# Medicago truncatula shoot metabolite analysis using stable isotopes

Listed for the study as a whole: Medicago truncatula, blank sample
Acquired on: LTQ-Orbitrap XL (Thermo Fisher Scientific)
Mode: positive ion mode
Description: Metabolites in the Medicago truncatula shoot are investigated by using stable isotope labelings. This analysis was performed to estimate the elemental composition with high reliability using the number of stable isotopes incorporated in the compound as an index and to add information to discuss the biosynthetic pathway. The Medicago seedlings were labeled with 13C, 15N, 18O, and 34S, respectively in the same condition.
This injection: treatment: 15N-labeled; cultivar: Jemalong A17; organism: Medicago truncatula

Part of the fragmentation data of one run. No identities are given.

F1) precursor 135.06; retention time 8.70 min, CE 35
88.95|1.00
107.09|0.06
116.97|0.15

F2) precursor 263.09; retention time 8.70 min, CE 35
102.05|0.21
120.09|0.44
155.10|0.21
183.04|0.34
199.07|0.14
202.18|0.32
216.99|0.25
219.14|0.44
245.14|1.00
246.16|0.19

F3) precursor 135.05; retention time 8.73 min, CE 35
88.95|1.00
106.98|0.06
117.05|0.12

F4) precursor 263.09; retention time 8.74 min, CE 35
120.07|0.53
155.09|0.20
183.08|0.35
199.05|0.19
202.14|0.50
217.01|0.36
219.23|0.50
235.06|0.38
245.10|1.00
246.15|0.20

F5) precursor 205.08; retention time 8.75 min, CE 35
74.99|0.49
103.09|0.23
119.08|0.06
121.15|0.36
144.08|1.00
145.06|0.08
159.42|0.07
160.15|0.41
188.07|0.99
189.09|0.10

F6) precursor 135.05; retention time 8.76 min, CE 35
88.97|1.00
106.99|0.06
116.96|0.12

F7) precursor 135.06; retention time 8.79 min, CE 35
88.96|1.00
107.07|0.07
116.98|0.12

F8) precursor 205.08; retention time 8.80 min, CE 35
74.98|0.25
76.01|0.15
103.05|0.12
121.06|0.20
122.11|0.13
144.15|0.16
145.17|0.71
161.03|0.41
189.08|1.00
190.07|0.16

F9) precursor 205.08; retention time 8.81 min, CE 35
74.96|0.43
103.10|0.22
120.21|0.05
121.13|0.29
144.08|1.00
145.17|0.09
159.96|0.48
162.19|0.04
188.08|0.91
189.20|0.08

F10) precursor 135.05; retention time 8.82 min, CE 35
88.96|1.00
107.04|0.06
116.97|0.12

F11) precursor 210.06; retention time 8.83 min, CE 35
175.00|0.08
192.87|1.00

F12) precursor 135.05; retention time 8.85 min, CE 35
74.93|0.06
89.01|1.00
107.04|0.06
116.95|0.14

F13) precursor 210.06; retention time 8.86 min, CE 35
175.02|0.08
192.87|1.00
195.24|0.03

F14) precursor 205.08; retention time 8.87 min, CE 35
74.96|0.44
103.03|0.25
119.08|0.05
121.05|0.32
144.06|0.98
145.09|0.11
159.90|0.50
162.21|0.06
188.10|1.00
189.10|0.11

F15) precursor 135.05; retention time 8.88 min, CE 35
88.96|1.00
107.09|0.05
116.98|0.13

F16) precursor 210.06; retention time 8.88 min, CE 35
175.04|0.08
192.94|1.00

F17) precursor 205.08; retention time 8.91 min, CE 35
75.07|0.41
103.02|0.24
120.20|0.06
121.03|0.31
144.11|1.00
145.18|0.07
159.54|0.16
160.17|0.34
188.06|0.94
189.06|0.10

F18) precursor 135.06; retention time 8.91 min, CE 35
88.95|1.00
107.06|0.06
116.96|0.12

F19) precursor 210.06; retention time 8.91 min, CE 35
175.03|0.09
192.91|1.00

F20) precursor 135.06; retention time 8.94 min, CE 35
88.99|1.00
107.06|0.05
117.01|0.12

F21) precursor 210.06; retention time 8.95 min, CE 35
175.08|0.08
192.92|1.00

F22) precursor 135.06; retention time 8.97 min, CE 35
88.93|1.00
106.97|0.06
117.02|0.12

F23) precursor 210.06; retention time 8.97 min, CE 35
174.94|0.08
192.94|1.00

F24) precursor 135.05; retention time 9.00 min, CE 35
88.97|1.00
107.00|0.06
116.94|0.12

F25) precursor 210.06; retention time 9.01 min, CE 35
175.05|0.08
192.99|1.00

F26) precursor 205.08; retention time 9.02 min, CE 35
74.99|0.45
103.07|0.28
119.06|0.06
121.04|0.35
144.06|0.98
145.09|0.10
159.50|0.10
160.15|0.41
188.07|1.00
189.09|0.11

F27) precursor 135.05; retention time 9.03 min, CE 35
89.00|1.00
106.99|0.06
116.96|0.12

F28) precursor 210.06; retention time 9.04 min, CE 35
174.98|0.08
192.92|1.00

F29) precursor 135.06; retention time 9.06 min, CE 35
88.99|1.00
107.01|0.06
116.95|0.11

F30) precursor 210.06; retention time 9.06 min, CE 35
175.05|0.08
192.94|1.00

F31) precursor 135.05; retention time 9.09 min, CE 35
88.91|1.00
107.09|0.06
116.92|0.12

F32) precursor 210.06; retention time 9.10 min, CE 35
175.01|0.07
192.94|1.00

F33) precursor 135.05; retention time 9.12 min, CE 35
88.99|1.00
106.98|0.06
116.92|0.12

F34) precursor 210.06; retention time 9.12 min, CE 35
175.06|0.08
192.92|1.00

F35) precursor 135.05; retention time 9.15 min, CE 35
75.04|0.05
88.98|1.00
106.94|0.06
117.01|0.14

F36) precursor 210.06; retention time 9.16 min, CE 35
175.10|0.07
192.94|1.00

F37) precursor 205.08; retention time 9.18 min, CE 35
75.04|0.39
103.03|0.25
121.02|0.31
144.08|0.98
145.11|0.09
160.05|0.52
162.12|0.07
165.08|0.05
188.12|1.00
189.07|0.11

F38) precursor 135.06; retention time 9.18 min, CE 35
88.96|1.00
106.95|0.07
117.07|0.13

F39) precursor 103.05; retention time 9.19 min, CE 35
56.96|0.04
59.96|0.46
75.05|1.00
81.79|0.22
84.94|0.38
90.79|0.15

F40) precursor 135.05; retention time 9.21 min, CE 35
87.93|0.24
88.96|1.00
107.04|0.10
115.78|0.04
116.98|0.14

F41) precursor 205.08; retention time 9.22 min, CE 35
74.98|0.40
103.01|0.25
121.13|0.36
144.09|0.93
145.12|0.09
159.97|0.51
162.19|0.05
165.04|0.06
188.07|1.00
189.17|0.11

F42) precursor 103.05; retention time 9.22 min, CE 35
57.06|0.04
59.95|0.50
74.98|1.00
81.85|0.17
84.92|0.41
90.74|0.09

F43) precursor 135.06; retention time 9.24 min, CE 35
88.04|0.26
88.99|1.00
90.05|0.03
107.08|0.07
115.88|0.04
116.93|0.15

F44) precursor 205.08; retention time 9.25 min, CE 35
75.01|0.45
103.03|0.25
121.06|0.37
144.05|1.00
145.13|0.08
159.98|0.54
162.04|0.07
165.01|0.09
188.04|0.97
189.11|0.11

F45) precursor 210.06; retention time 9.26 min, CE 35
174.92|0.07
192.95|1.00
195.14|0.03

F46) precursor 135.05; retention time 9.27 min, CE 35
88.06|0.27
88.97|1.00
90.01|0.04
107.05|0.08
116.16|0.04
116.99|0.16

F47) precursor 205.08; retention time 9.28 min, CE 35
75.03|0.37
103.07|0.22
121.14|0.29
144.03|0.88
145.07|0.08
159.46|0.11
160.09|0.42
162.15|0.08
188.10|1.00
189.15|0.10

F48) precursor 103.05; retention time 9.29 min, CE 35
57.00|0.04
60.00|0.50
74.95|1.00
81.86|0.18
84.92|0.39
90.72|0.15

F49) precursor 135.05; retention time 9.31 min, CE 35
88.04|0.26
88.98|1.00
90.00|0.03
106.96|0.10
115.56|0.03
117.06|0.14

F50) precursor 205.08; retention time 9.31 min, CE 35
74.04|0.45
102.04|0.25
120.02|0.31
144.05|0.94
159.04|0.54
161.13|0.08
163.26|0.05
177.12|0.07
187.11|0.28
188.09|1.00

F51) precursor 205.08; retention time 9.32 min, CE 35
74.98|0.33
103.10|0.20
121.14|0.27
144.10|0.83
145.19|0.07
160.03|0.44
165.08|0.08
182.98|0.05
188.03|1.00
189.14|0.09

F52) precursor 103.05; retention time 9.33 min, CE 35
59.92|0.46
74.99|1.00
81.84|0.20
84.94|0.39
90.71|0.13

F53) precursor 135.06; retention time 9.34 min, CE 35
88.02|0.25
88.96|1.00
90.02|0.04
107.00|0.10
115.92|0.04
117.00|0.16

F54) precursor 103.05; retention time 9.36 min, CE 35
56.97|0.03
59.95|0.46
74.95|1.00
81.86|0.16
84.92|0.36
90.78|0.09

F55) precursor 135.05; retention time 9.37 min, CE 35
88.03|0.23
88.96|1.00
107.03|0.08
115.89|0.04
117.00|0.14

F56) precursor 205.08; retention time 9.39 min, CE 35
75.01|0.37
103.10|0.23
121.13|0.21
144.06|0.81
160.10|0.43
165.01|0.15
178.18|0.08
183.00|0.07
188.04|1.00
189.13|0.13

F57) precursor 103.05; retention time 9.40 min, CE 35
59.91|0.55
74.94|1.00
81.83|0.25
84.88|0.42
90.66|0.17

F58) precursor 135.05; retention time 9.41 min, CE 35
88.00|0.25
89.02|1.00
90.09|0.04
106.99|0.09
116.06|0.04
116.95|0.14

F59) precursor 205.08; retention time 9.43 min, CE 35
74.99|0.33
103.01|0.16
121.05|0.25
144.06|0.72
159.98|0.48
165.00|0.13
178.11|0.07
183.05|0.08
188.11|1.00
189.05|0.08

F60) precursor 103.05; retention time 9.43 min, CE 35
56.94|0.03
59.91|0.49
74.96|1.00
81.81|0.17
84.97|0.43
90.76|0.10

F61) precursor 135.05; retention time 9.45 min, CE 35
87.96|0.26
89.00|1.00
89.97|0.04
106.94|0.10
115.79|0.04
116.97|0.16

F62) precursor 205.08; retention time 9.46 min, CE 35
73.94|0.38
102.11|0.25
120.09|0.28
144.12|0.88
149.09|0.07
159.06|0.55
161.07|0.10
176.99|0.10
187.05|0.38
188.03|1.00

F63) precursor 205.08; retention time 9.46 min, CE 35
75.09|0.35
103.01|0.18
121.14|0.24
144.05|0.82
160.09|0.42
165.04|0.15
178.18|0.11
182.91|0.08
188.06|1.00
189.12|0.13

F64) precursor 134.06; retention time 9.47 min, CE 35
87.96|1.00
116.00|0.12
116.95|0.04

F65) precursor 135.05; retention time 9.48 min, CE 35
75.04|0.04
87.94|0.25
88.96|1.00
89.96|0.03
106.98|0.11
115.99|0.05
117.07|0.14

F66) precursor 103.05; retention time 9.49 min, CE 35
59.92|0.54
74.96|1.00
81.77|0.11
84.94|0.42
90.71|0.09

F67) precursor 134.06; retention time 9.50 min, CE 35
87.14|0.04
87.99|1.00
116.00|0.10
116.93|0.04

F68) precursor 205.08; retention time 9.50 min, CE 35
73.98|0.41
102.00|0.23
120.03|0.37
144.04|0.82
158.95|0.60
161.07|0.11
164.07|0.13
176.98|0.17
187.09|0.49
188.06|1.00

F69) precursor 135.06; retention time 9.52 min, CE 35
87.94|0.25
88.96|1.00
90.05|0.03
107.01|0.13
115.90|0.05
116.99|0.15

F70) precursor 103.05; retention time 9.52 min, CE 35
59.96|0.43
74.98|1.00
81.78|0.13
84.91|0.44
90.76|0.11

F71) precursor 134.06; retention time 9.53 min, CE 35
87.19|0.05
87.98|1.00
116.02|0.14
117.07|0.04

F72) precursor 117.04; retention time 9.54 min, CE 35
70.95|0.26
74.95|0.22
88.92|0.22
98.96|1.00

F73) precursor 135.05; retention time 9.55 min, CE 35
88.00|0.26
88.98|1.00
90.07|0.03
107.00|0.10
115.92|0.05
117.01|0.14

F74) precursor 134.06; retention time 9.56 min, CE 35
87.91|1.00
115.98|0.14
117.06|0.04

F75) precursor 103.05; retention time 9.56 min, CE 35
57.05|0.04
59.91|0.48
74.97|1.00
81.82|0.15
84.87|0.40
90.68|0.12

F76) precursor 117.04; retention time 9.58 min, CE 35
70.99|0.27
74.95|0.20
88.98|0.22
99.02|1.00
99.96|0.03

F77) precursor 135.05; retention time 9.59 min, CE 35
87.95|0.25
88.95|1.00
90.02|0.04
107.00|0.10
115.86|0.08
116.99|0.15

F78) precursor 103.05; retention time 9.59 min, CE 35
56.99|0.03
59.89|0.49
74.94|1.00
81.79|0.14
84.94|0.43
90.72|0.10

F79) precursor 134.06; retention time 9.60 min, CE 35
87.99|1.00
115.98|0.14
117.05|0.05

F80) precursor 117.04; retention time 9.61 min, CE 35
71.03|0.26
74.95|0.19
88.99|0.22
98.95|1.00
100.01|0.03

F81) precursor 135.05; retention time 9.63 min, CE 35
87.95|0.27
88.97|1.00
90.00|0.03
93.11|0.03
107.07|0.12
116.12|0.05
117.00|0.13

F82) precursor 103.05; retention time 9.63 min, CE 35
57.03|0.03
59.92|0.51
74.95|1.00
81.82|0.13
84.93|0.50
90.78|0.10

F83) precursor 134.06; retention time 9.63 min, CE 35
87.15|0.05
88.01|1.00
115.97|0.15
117.04|0.04

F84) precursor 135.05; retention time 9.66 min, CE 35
87.99|0.28
88.96|1.00
90.05|0.05
106.99|0.12
115.94|0.05
116.98|0.15

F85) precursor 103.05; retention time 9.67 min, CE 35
59.95|0.53
74.98|1.00
81.83|0.16
85.03|0.51
90.78|0.12

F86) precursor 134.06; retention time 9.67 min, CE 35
87.16|0.04
87.95|1.00
116.01|0.14
117.05|0.04

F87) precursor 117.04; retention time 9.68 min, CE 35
70.97|0.26
75.08|0.19
88.93|0.24
98.97|1.00
100.09|0.04

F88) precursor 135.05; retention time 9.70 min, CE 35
88.03|0.27
88.99|1.00
90.05|0.03
106.95|0.12
115.96|0.04
116.97|0.15

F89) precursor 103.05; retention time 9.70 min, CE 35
56.97|0.04
59.95|0.52
75.05|1.00
81.81|0.10
84.88|0.54
90.73|0.07

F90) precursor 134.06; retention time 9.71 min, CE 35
87.17|0.05
87.98|1.00
115.98|0.13
117.03|0.03

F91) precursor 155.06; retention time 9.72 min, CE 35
95.01|0.08
97.05|0.16
109.03|0.26
110.82|0.32
113.96|0.08
126.96|0.40
137.01|1.00
138.09|0.45
139.08|0.10
155.14|0.09

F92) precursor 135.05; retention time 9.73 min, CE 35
87.97|0.25
89.00|1.00
107.03|0.14
115.91|0.05
116.93|0.16
117.93|0.03

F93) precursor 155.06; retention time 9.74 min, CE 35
96.99|0.11
109.11|0.24
111.00|0.19
113.99|0.08
126.54|0.09
127.20|0.28
137.03|1.00
137.97|0.41
139.00|0.11
155.07|0.09

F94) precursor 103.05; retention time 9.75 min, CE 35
57.03|0.03
59.91|0.53
74.94|1.00
81.81|0.12
84.98|0.47
90.76|0.06

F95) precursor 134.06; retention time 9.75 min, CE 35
87.18|0.06
88.00|1.00
115.99|0.12
117.07|0.04

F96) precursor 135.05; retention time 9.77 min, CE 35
88.03|0.26
88.94|1.00
89.98|0.04
106.96|0.14
115.84|0.05
117.02|0.17

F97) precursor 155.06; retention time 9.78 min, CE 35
95.02|0.09
97.06|0.13
109.08|0.24
110.91|0.20
113.94|0.08
127.03|0.34
137.02|1.00
138.09|0.45
139.02|0.12
155.11|0.09

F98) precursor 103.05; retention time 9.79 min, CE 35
59.95|0.51
74.98|1.00
81.85|0.13
85.01|0.53
90.73|0.10

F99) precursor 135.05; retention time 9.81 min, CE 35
88.98|1.00
106.96|0.10
116.97|0.12

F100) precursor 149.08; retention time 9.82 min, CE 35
62.98|0.09
86.99|0.68
103.02|0.04
105.01|0.40
121.10|0.05
131.03|1.00
